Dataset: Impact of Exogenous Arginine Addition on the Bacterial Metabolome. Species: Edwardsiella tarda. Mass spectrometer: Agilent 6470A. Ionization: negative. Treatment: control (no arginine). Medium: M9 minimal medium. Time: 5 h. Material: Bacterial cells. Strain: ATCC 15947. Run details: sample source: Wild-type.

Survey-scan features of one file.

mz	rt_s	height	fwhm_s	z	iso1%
961.481	586	5.2e6	13	1	51
144.922	586	4.1e6	27	-	-
667.471	586	2.8e6	10	1	56
466.292	586	2.5e6	3	-	-
435.347	586	2.3e6	8	-	-
432.758	586	1.5e6	3	-	-
267.216	587	3.2e6	10	-	-
125.810	587	1.9e6	18	-	-
1351.735	587	1.2e6	8	-	-
343.247	587	1.1e6	3	-	-
116.069	587	6.5e5	5	-	-
435.366	588	2.9e6	3	-	-
173.925	588	8.1e5	5	-	-
217.884	588	7.2e5	2	-	-
571.498	589	2.2e6	12	-	-
267.308	589	2.2e6	4	-	-
455.239	589	1.8e6	15	-	-
463.280	589	1.5e6	20	-	-
108.835	589	1.5e6	10	-	-
492.773	589	1.4e6	5	-	-
301.216	589	3.1e6	4	-	-
640.217	589	2.3e6	14	-	-
397.226	589	1.3e6	5	-	-
410.237	589	1.0e6	3	-	-
298.942	589	9.6e5	6	-	-
224.837	590	1.9e6	12	-	-
267.264	590	1.1e6	6	-	-
432.766	590	2.3e6	6	-	-
437.759	590	2.2e6	6	-	-
241.217	590	1.5e6	4	-	-
412.191	591	2.0e6	4	-	-
130.971	591	9.9e5	19	-	-
117.927	591	5.2e6	43	-	-
435.336	591	4.4e6	7	-	-
101.932	591	3.8e6	24	-	-
130.928	591	1.5e6	7	-	-
429.194	592	5.2e6	4	1	36
267.197	592	1.2e6	3	-	-
130.971	592	1.2e6	9	-	-
115.942	592	1.1e6	8	-	-
112.970	592	9.2e5	13	-	-
267.157	592	2.7e6	7	-	-
495.593	592	2.6e6	5	-	-
987.633	592	1.6e6	4	-	-
267.202	592	1.6e6	4	-	-
130.915	592	9.5e5	23	-	-
1422.892	592	7.7e5	4	-	-
492.520	593	5.2e6	5	-	-
165.091	593	1.9e6	5	-	-
109.068	593	1.4e6	8	-	-
1018.540	593	1.2e6	5	-	-
267.269	593	1.0e6	4	-	-
134.920	593	7.9e5	4	-	-
123.328	593	2.9e6	5	-	-
115.617	593	2.1e6	5	-	-
123.082	593	2.0e6	4	-	-
493.113	593	1.9e6	3	-	-
123.331	593	1.4e6	5	-	-
130.916	593	1.3e6	12	-	-
214.048	593	1.2e6	4	-	-
764.259	593	1.1e6	3	-	-
914.555	593	1.0e6	7	-	-
115.731	593	6.7e5	5	-	-
123.579	593	5.6e5	2	-	-
950.551	594	5.5e6	6	1	48
123.080	594	4.3e6	5	-	-
628.285	594	3.8e6	5	1	35
435.434	594	3.6e6	5	-	-
592.233	594	3.2e6	5	1	40
489.059	594	2.5e6	5	-	-
696.271	594	2.1e6	5	-	-
103.175	594	1.2e6	5	-	-
1421.884	594	1.1e6	4	-	-
267.207	594	1.0e6	3	-	-
103.287	594	5.6e5	2	-	-
397.242	594	3.2e6	5	-	-
435.396	595	2.1e6	6	-	-
465.262	595	1.1e6	7	-	-
108.835	595	8.2e5	2	-	-
313.238	595	6.4e5	5	-	-
435.844	595	2.0e6	5	-	-
378.919	596	1.1e6	8	-	-
116.930	596	6.4e5	4	-	-
423.268	596	5.1e6	2	-	-
409.237	596	4.1e6	11	1	25
115.943	596	9.5e5	13	-	-
843.175	597	8.7e5	8	-	-
482.258	597	8.7e5	3	-	-
306.919	597	8.1e5	5	-	-
160.975	597	7.3e5	12	-	-
463.205	597	8.6e5	3	-	-
118.930	597	7.0e5	4	-	-
178.962	598	1.0e6	16	-	-
115.921	598	1.0e6	2	-	-
453.283	598	8.5e5	3	-	-
724.873	598	1.0e6	6	-	-
559.226	598	3.6e6	5	-	-
105.815	598	2.9e6	6	-	-
424.270	598	2.8e6	3	-	-
283.264	598	2.0e6	4	-	-
435.116	598	1.5e6	3	-	-
107.298	598	1.4e6	6	-	-
845.494	598	1.0e6	4	-	-
113.007	598	6.1e5	9	-	-
534.318	599	2.2e6	5	-	-
435.347	599	2.1e6	6	-	-
627.212	599	1.8e6	5	-	-
267.148	599	1.4e6	4	-	-
105.816	599	1.4e6	3	-	-
548.295	599	1.3e6	5	-	-
624.352	599	1.2e6	4	-	-
106.066	599	8.5e5	7	-	-
102.955	599	7.2e5	9	-	-
881.493	599	4.7e6	5	1	44
847.513	599	2.8e6	3	1	35
438.989	599	2.4e6	5	-	-
106.064	599	1.9e6	5	-	-
420.663	599	1.9e6	4	-	-
425.870	599	1.8e6	4	-	-
129.974	599	1.7e6	8	-	-
565.209	599	1.4e6	10	-	-
267.216	599	1.2e6	5	-	-
451.264	599	1.2e6	8	-	-
588.331	599	1.1e6	3	-	-
917.573	599	1.0e6	7	-	-
446.906	599	1.0e6	8	-	-
159.946	599	7.3e5	5	-	-
267.240	600	2.7e6	13	-	-
523.177	600	1.3e6	3	-	-
949.481	600	1.1e6	5	-	-
494.289	600	1.9e6	4	-	-
1030.472	600	1.1e6	8	-	-
1097.453	600	7.8e5	5	-	-
167.010	601	4.0e6	21	-	-
108.939	601	2.2e6	15	-	-
573.233	601	1.2e6	5	-	-
347.220	601	1.1e6	4	-	-
1352.737	601	8.9e5	2	-	-
492.273	601	3.2e6	2	-	-
895.501	601	2.5e6	8	-	-
436.411	601	2.1e6	2	-	-
437.091	601	1.4e6	5	-	-
125.812	601	8.7e5	14	-	-
1330.758	601	8.6e5	1	-	-
423.267	602	5.6e6	3	-	-
109.316	602	8.5e5	18	-	-
110.984	602	6.6e5	11	-	-
724.873	602	1.1e6	3	-	-
1351.733	602	1.0e6	4	-	-
1329.750	602	1.1e6	5	-	-
143.034	602	6.2e5	4	-	-
279.232	603	4.4e6	4	1	27
434.652	603	1.5e6	13	-	-
432.768	603	1.8e6	9	-	-
118.925	603	1.4e6	10	-	-
217.878	603	8.6e5	11	-	-
874.520	603	2.9e6	9	-	-
435.117	603	1.6e6	4	-	-
1386.808	603	1.5e6	7	-	-
239.059	603	5.8e5	1	-	-
133.922	604	2.5e6	48	-	-
1019.541	604	9.3e5	6	-	-
492.517	604	5.0e6	3	-	-
224.829	604	1.5e6	3	-	-
649.276	604	8.8e5	22	-	-
1086.525	604	8.3e5	6	-	-
115.039	604	5.7e5	3	-	-
435.138	604	2.0e6	6	-	-
435.433	605	5.2e6	4	-	-
436.086	605	5.2e6	2	-	-
628.285	605	4.8e6	6	-	-
916.568	605	2.7e6	5	-	-
593.237	605	2.3e6	5	-	-
103.175	605	2.3e6	4	-	-
115.617	605	2.3e6	6	-	-
1007.610	605	2.2e6	4	1	41
1018.539	605	2.0e6	6	-	-
493.271	605	1.4e6	3	-	-
103.287	605	9.5e5	4	-	-
764.260	605	8.9e5	4	-	-
123.579	605	5.7e5	4	-	-
432.563	605	3.9e6	3	-	-
437.965	605	3.9e6	3	-	-
123.328	605	3.7e6	5	-	-
696.271	605	2.8e6	5	-	-
1421.885	605	2.7e6	4	1	104
520.302	605	2.3e6	7	1	34
435.147	605	2.3e6	7	-	-
123.331	605	1.4e6	6	-	-
550.268	605	1.3e6	5	-	-
566.345	605	1.3e6	3	-	-
1364.825	605	1.0e6	5	-	-
196.037	605	1.0e6	3	-	-
108.835	605	8.4e5	7	-	-
115.731	605	8.1e5	4	-	-
232.143	605	7.0e5	5	-	-
489.061	606	3.0e6	5	-	-
495.591	606	2.9e6	5	-	-
130.915	606	9.2e5	6	-	-
152.995	606	7.0e5	12	-	-
